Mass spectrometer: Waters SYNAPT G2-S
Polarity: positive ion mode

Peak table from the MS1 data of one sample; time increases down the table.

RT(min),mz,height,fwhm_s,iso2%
13.04,274.673,2.0e2,4,-
13.05,205.159,2.4e2,4,-
13.05,296.086,2.0e2,6,-
13.05,489.249,4.1e2,2,-
13.05,432.191,4.0e2,2,-
13.05,331.711,2.9e2,1,-
13.06,493.275,3.1e2,2,-
13.06,433.228,3.5e2,1,-
13.06,365.141,2.3e2,4,-
13.06,383.153,2.2e2,2,-
13.07,170.125,2.8e2,3,-
13.07,461.222,2.6e2,2,-
13.07,171.109,2.5e2,1,-
13.07,216.065,3.1e2,2,-
13.07,301.670,2.9e2,1,-
13.07,634.311,3.9e2,4,-
13.07,325.150,2.6e2,1,-
13.07,292.130,2.2e2,3,-
13.08,635.311,3.6e2,1,-
13.08,503.265,3.1e2,5,-
13.08,274.675,2.7e2,1,-
13.08,111.089,3.4e2,4,-
13.09,268.172,2.8e2,2,-
13.09,432.243,2.2e2,3,-
13.10,98.974,3.5e2,1,-
13.10,387.189,2.8e2,3,-
13.10,515.290,2.1e2,3,-
13.11,490.254,2.2e2,1,-
13.12,298.101,3.8e2,1,-
13.12,464.239,2.7e2,6,-
13.12,256.093,2.4e2,1,-
13.12,175.622,2.7e2,2,-
13.12,229.045,2.4e2,2,-
13.12,258.110,3.4e2,4,-
13.12,432.248,2.2e2,3,-
13.12,273.163,2.0e2,1,-
13.13,245.140,3.7e2,2,-
13.13,325.148,2.8e2,3,-
13.13,274.676,2.3e2,4,-
13.13,558.303,4.0e2,1,-
13.13,559.310,2.3e2,1,-
13.14,308.701,3.5e2,1,-
13.14,635.309,2.9e2,2,-
13.14,245.136,2.9e2,2,-
13.14,432.202,2.1e2,2,-
13.14,449.239,3.0e2,3,-
13.14,576.317,4.2e2,2,-
13.14,503.276,2.4e2,4,-
13.14,514.284,3.7e2,3,-
13.14,268.174,2.1e2,4,-
13.15,419.222,3.2e2,3,-
13.15,432.242,2.3e2,7,-
13.16,325.153,2.2e2,3,-
13.16,692.393,2.5e2,1,-
13.17,205.156,4.1e2,1,-
13.17,445.248,2.6e2,2,-
13.17,576.319,4.2e2,3,-
13.17,493.272,3.3e2,2,-
13.17,529.288,2.2e2,2,-
13.17,383.155,3.1e2,1,-
13.18,478.254,2.8e2,6,-
13.18,331.203,2.7e2,2,-
13.19,692.385,3.0e2,2,-
13.19,308.703,2.6e2,3,-
13.19,296.087,2.5e2,3,-
13.19,258.110,3.0e2,7,-
13.19,434.235,2.1e2,4,-
13.20,490.256,2.2e2,1,-
13.20,331.711,2.4e2,5,-
13.21,331.707,4.4e2,4,-
13.21,388.173,3.9e2,2,-
13.21,464.242,2.9e2,2,-
13.21,274.675,2.8e2,4,-
13.21,513.292,2.6e2,3,-
13.21,256.094,2.2e2,7,-
13.21,635.314,2.1e2,3,-
13.24,679.319,2.1e2,5,-
13.25,59.060,3.1e2,4,-
13.25,268.170,2.1e2,3,-
13.25,221.024,2.7e2,2,-
13.26,238.636,3.3e2,4,-
13.26,147.008,2.6e2,2,-
13.26,170.126,2.5e2,5,-
13.26,514.288,2.5e2,2,-
13.28,504.273,2.6e2,2,-
13.28,274.678,2.3e2,2,-
13.28,325.151,3.5e2,3,-
13.28,653.404,2.4e2,4,-
13.28,298.102,2.7e2,6,-
13.29,387.187,3.1e2,2,-
13.29,216.064,2.3e2,9,-
13.29,171.146,2.2e2,2,-
13.29,478.258,3.1e2,4,-
13.29,553.248,2.4e2,2,-
13.30,433.233,3.3e2,1,-
13.30,324.199,2.6e2,6,-
13.30,361.169,2.5e2,2,-
13.30,389.177,2.2e2,2,-
13.30,331.707,2.8e2,3,-
13.30,301.671,2.1e2,3,-
13.31,449.244,3.7e2,4,-
13.31,268.176,3.0e2,2,-
13.31,268.171,2.4e2,2,-
13.31,679.312,2.1e2,1,-
13.31,296.087,2.4e2,2,-
13.32,464.232,2.4e2,1,-
13.32,433.227,3.4e2,2,-
13.32,221.025,3.0e2,2,-
13.32,652.318,2.5e2,2,-
13.32,309.201,2.4e2,2,-
13.32,445.246,2.3e2,1,-
13.32,634.297,2.8e2,2,-
13.32,59.060,2.3e2,2,-
13.32,490.252,2.1e2,1,-
13.33,558.299,2.3e2,1,-
13.34,308.703,3.4e2,3,-
13.34,238.638,2.1e2,3,-
13.34,444.237,3.6e2,1,-
13.34,652.312,3.3e2,1,-
13.35,635.309,2.6e2,6,-
13.35,274.675,2.5e2,1,-
13.35,513.296,3.3e2,1,-
13.35,388.166,2.9e2,2,-
13.35,493.278,3.0e2,3,-
13.36,576.320,3.8e2,6,-
13.36,433.238,2.6e2,2,-
13.36,490.255,2.4e2,3,-
13.36,175.621,2.9e2,3,-
13.37,342.715,3.5e2,1,-
13.37,325.201,3.0e2,2,-
13.37,736.419,2.6e2,1,-
13.37,365.142,2.3e2,1,-
13.37,559.312,2.3e2,3,-
13.37,464.236,4.3e2,3,-
13.37,387.189,3.0e2,5,-
13.38,514.281,3.4e2,2,-
13.38,331.710,2.6e2,1,-
13.39,147.007,2.6e2,3,-
13.39,503.276,3.8e2,2,-
13.39,478.251,2.5e2,5,-
13.39,268.174,3.5e2,1,-
13.39,258.111,3.2e2,2,-
13.39,303.062,2.2e2,1,-
13.40,360.191,2.9e2,2,-
13.40,514.303,2.4e2,1,-
13.41,444.248,2.5e2,1,-
13.41,360.186,2.7e2,1,-
13.41,449.253,2.7e2,1,-
13.41,171.109,2.3e2,2,-
13.43,679.316,2.3e2,3,-
13.43,489.246,3.5e2,4,-
13.43,274.675,2.4e2,6,-
13.43,559.306,2.3e2,4,-
13.43,175.623,3.3e2,6,-
13.43,170.126,2.7e2,9,-
13.43,504.272,2.0e2,4,-
13.44,111.090,3.4e2,6,-
13.44,445.243,2.6e2,3,-
13.44,389.172,2.3e2,3,-
13.47,478.259,2.7e2,4,-
13.47,238.636,2.2e2,4,-
13.48,652.314,3.6e2,3,-
13.48,258.113,2.0e2,1,-
13.49,245.060,2.4e2,2,-
13.49,433.224,2.6e2,2,-
13.50,553.248,2.7e2,1,-
13.50,465.240,2.1e2,2,-
13.50,59.060,2.3e2,3,-
13.50,635.300,2.1e2,5,-
13.50,461.223,3.2e2,2,-
13.50,325.151,3.2e2,5,-
13.51,245.138,2.5e2,1,-
13.52,514.297,2.5e2,3,-
13.52,635.308,2.3e2,2,-
13.52,332.207,2.1e2,2,-
13.52,129.100,2.4e2,1,-
13.52,245.143,2.0e2,2,-
13.53,548.319,2.1e2,2,-
13.54,365.144,2.1e2,1,-
13.54,303.065,2.1e2,1,-
13.54,503.273,3.9e2,1,-
13.54,478.254,3.0e2,4,-
13.54,652.319,2.2e2,2,-
13.54,449.256,2.8e2,3,-
13.55,175.622,3.4e2,2,-
13.55,268.173,3.8e2,1,-
13.55,98.975,2.4e2,4,-
13.56,238.637,2.6e2,7,-
13.56,653.317,2.2e2,1,-
13.56,274.678,2.5e2,2,-
13.56,310.203,2.3e2,2,-
13.56,515.283,2.2e2,1,-
13.56,433.227,3.6e2,2,-
13.56,129.101,2.6e2,4,-
13.57,98.973,2.7e2,3,-
13.57,175.624,2.5e2,2,-
13.57,489.259,2.2e2,1,-
13.58,571.308,3.7e2,2,-
13.59,308.700,3.4e2,1,-
13.59,342.715,3.5e2,1,-
13.60,503.271,4.2e2,3,-
13.60,325.152,3.3e2,4,-
13.60,331.712,2.4e2,3,-
13.61,170.126,4.1e2,1,-
13.61,515.282,2.4e2,3,-
13.61,387.191,2.2e2,3,-
13.62,205.157,2.8e2,1,-
13.62,514.303,2.7e2,1,-
13.62,490.256,2.6e2,2,-
13.62,309.204,2.2e2,5,-
13.63,449.237,2.6e2,2,-
13.63,245.059,2.0e2,1,-
13.63,245.139,2.0e2,4,-
13.64,652.316,2.6e2,4,-
13.64,98.974,3.4e2,3,-
13.64,301.670,3.1e2,1,-
13.64,559.293,2.2e2,1,-
13.64,268.174,3.7e2,6,-
13.64,493.276,3.6e2,4,-
13.64,433.227,2.7e2,5,-
13.64,171.145,2.2e2,2,-
13.65,478.256,2.6e2,7,-
13.65,171.110,2.4e2,5,-
13.65,175.621,3.5e2,3,-
13.65,531.305,2.3e2,3,-
13.65,636.307,2.0e2,2,-
13.66,464.240,3.4e2,3,-
13.66,559.315,2.4e2,2,-
13.68,490.252,2.4e2,2,-
13.69,229.046,2.2e2,1,-
13.69,679.314,2.1e2,9,-
13.69,331.708,3.5e2,4,-
13.69,558.312,3.9e2,1,-
13.69,464.235,2.7e2,2,-
13.69,740.442,2.5e2,4,-
13.69,465.234,2.1e2,2,-
13.70,740.450,4.1e2,3,-
13.70,325.153,3.9e2,1,-
13.70,490.255,2.5e2,1,-
13.70,445.239,2.0e2,2,-
13.71,308.702,4.3e2,4,-
13.71,559.305,2.9e2,2,-
13.71,274.677,2.2e2,4,-
13.71,461.222,2.9e2,1,-
13.73,245.062,2.1e2,4,-
13.74,445.229,2.7e2,2,-
13.74,402.721,2.1e2,2,-
13.74,464.235,2.5e2,2,-
13.74,412.230,2.2e2,2,-
13.74,129.100,2.6e2,1,-
13.74,389.173,2.3e2,2,-
13.75,205.158,3.8e2,1,-
13.75,701.341,2.3e2,1,-
13.75,325.148,2.9e2,2,-
13.75,274.679,2.1e2,1,-
13.75,559.303,2.2e2,1,-
13.76,402.726,2.3e2,3,-
13.76,544.297,2.1e2,2,-
13.76,291.134,4.1e2,2,-
13.76,697.322,2.5e2,2,-
13.76,310.203,3.9e2,2,-
13.76,238.637,2.7e2,2,-
13.77,433.225,3.5e2,1,-
13.77,514.303,2.6e2,5,-
13.77,59.059,2.5e2,2,-
13.77,387.191,4.0e2,3,-
13.80,490.258,2.4e2,2,-
13.80,280.667,2.2e2,2,-
13.81,449.238,3.0e2,2,-
13.81,433.228,3.0e2,4,-
13.81,332.209,2.7e2,2,-
13.81,680.315,2.2e2,2,-
13.82,461.222,3.5e2,6,-
13.82,448.266,2.2e2,1,-
13.82,652.312,2.4e2,3,-
13.83,464.237,3.0e2,1,-
13.83,444.196,2.1e2,1,-
13.83,238.637,4.1e2,8,-
13.83,515.286,2.6e2,4,-
13.83,176.123,2.2e2,1,-
13.84,679.308,3.4e2,2,-
13.84,342.713,2.8e2,1,-
13.84,403.225,3.3e2,1,-
13.84,494.271,2.4e2,1,-
13.84,637.308,2.2e2,2,-
13.84,445.227,2.9e2,3,-
13.84,326.211,2.8e2,2,-
13.84,697.319,2.3e2,2,-
13.84,433.202,2.1e2,2,-
13.85,221.026,4.1e2,1,-
13.85,308.226,2.4e2,1,-
13.85,360.192,2.1e2,1,-
13.85,170.125,2.9e2,5,-
13.85,111.090,4.0e2,5,-
13.85,701.343,2.6e2,1,-
13.85,59.060,2.2e2,4,-
13.86,98.974,3.6e2,7,-
13.86,636.301,3.2e2,2,-
13.86,402.726,2.7e2,3,-
13.86,348.063,2.1e2,5,-
13.86,359.714,2.0e2,5,-
13.86,635.311,4.2e2,3,-
13.86,448.263,4.0e2,2,-
13.86,784.472,3.1e2,5,-
13.86,632.293,3.0e2,2,-
13.86,280.668,2.6e2,2,-
13.86,544.293,2.5e2,1,-
13.87,365.142,3.9e2,4,-
13.87,324.199,3.9e2,6,-
13.87,691.141,2.3e2,4,-
13.87,490.250,2.2e2,3,-
13.87,679.315,3.8e2,8,-
13.87,514.302,3.1e2,3,-
13.87,411.732,2.3e2,3,-
13.90,360.188,2.8e2,5,-
13.90,530.283,2.3e2,3,-
13.91,551.231,2.0e2,4,-
13.91,303.061,2.1e2,3,-
13.92,559.311,4.1e2,11,-
13.92,326.210,2.5e2,5,-
13.92,391.219,2.4e2,2,-
13.93,291.132,3.5e2,3,-
13.93,553.249,2.7e2,8,-
13.93,302.172,2.6e2,2,-
13.93,652.319,2.6e2,6,-
13.93,433.195,2.1e2,2,-
13.93,577.320,2.7e2,2,-
13.93,499.284,3.2e2,5,-
13.93,719.357,2.6e2,5,-
13.94,301.670,3.6e2,1,-
13.94,303.063,2.2e2,1,-
13.94,515.289,3.5e2,2,-
13.94,461.223,3.2e2,2,-
13.94,310.205,3.0e2,2,-
13.94,263.073,2.0e2,1,-
13.94,309.204,2.9e2,2,-
13.94,245.062,2.6e2,3,-
13.94,732.110,2.4e2,4,-
13.94,365.202,2.1e2,5,-
13.95,559.293,2.2e2,7,-
13.95,449.258,2.1e2,3,-
13.96,504.274,2.0e2,7,-
13.96,493.274,3.9e2,1,-
13.96,680.315,2.2e2,4,-
13.98,238.639,2.9e2,3,-
13.98,449.238,3.0e2,2,-
13.98,205.156,2.4e2,2,-
13.98,504.267,2.2e2,4,-
13.98,701.350,2.2e2,4,-
13.99,636.307,2.1e2,4,-
13.99,433.197,2.6e2,4,-
13.99,461.220,2.6e2,7,-
14.00,170.125,3.4e2,3,-
14.00,445.226,2.8e2,1,-
14.00,301.669,3.5e2,2,-
14.00,310.703,2.4e2,1,-
14.01,553.247,3.0e2,2,-
14.01,338.156,2.1e2,4,-
14.01,198.156,3.0e2,5,-
14.01,139.120,2.8e2,4,-
14.02,515.283,2.9e2,3,-
14.02,486.263,2.5e2,3,-
14.02,701.340,2.4e2,3,-
14.02,754.086,2.2e2,1,-
14.02,332.207,2.2e2,3,-
14.02,303.063,2.2e2,3,-
14.03,402.724,2.8e2,3,-
14.03,410.256,2.4e2,1,-
14.04,828.487,2.3e2,1,-
14.04,360.188,2.4e2,3,-
14.04,171.109,2.2e2,2,-
14.05,325.149,2.6e2,2,-
14.05,362.196,2.2e2,1,-
14.06,689.150,3.3e2,4,-
14.06,514.304,3.0e2,7,-
14.06,365.144,2.8e2,7,-
14.06,414.757,2.7e2,1,-
14.06,828.498,2.5e2,2,-
14.06,445.230,3.1e2,2,-
14.06,576.310,2.4e2,2,-
14.06,489.248,2.6e2,3,-
14.08,388.169,2.7e2,2,-
14.08,432.201,3.2e2,3,-
14.09,139.120,2.4e2,2,-
14.12,559.312,3.9e2,5,-
14.13,499.284,2.3e2,3,-
14.13,411.728,2.1e2,3,-
14.13,365.140,2.1e2,2,-
14.14,139.120,3.3e2,4,-
14.14,338.156,2.4e2,2,-
14.14,689.135,2.3e2,2,-
14.14,330.195,2.0e2,1,-
14.14,309.203,2.3e2,7,-
14.15,245.138,2.6e2,1,-
14.15,59.060,2.3e2,2,-
14.15,515.286,3.3e2,6,-
14.15,493.270,3.0e2,2,-
14.16,175.622,3.5e2,1,-
14.16,635.297,2.4e2,1,-
14.16,221.025,3.4e2,2,-
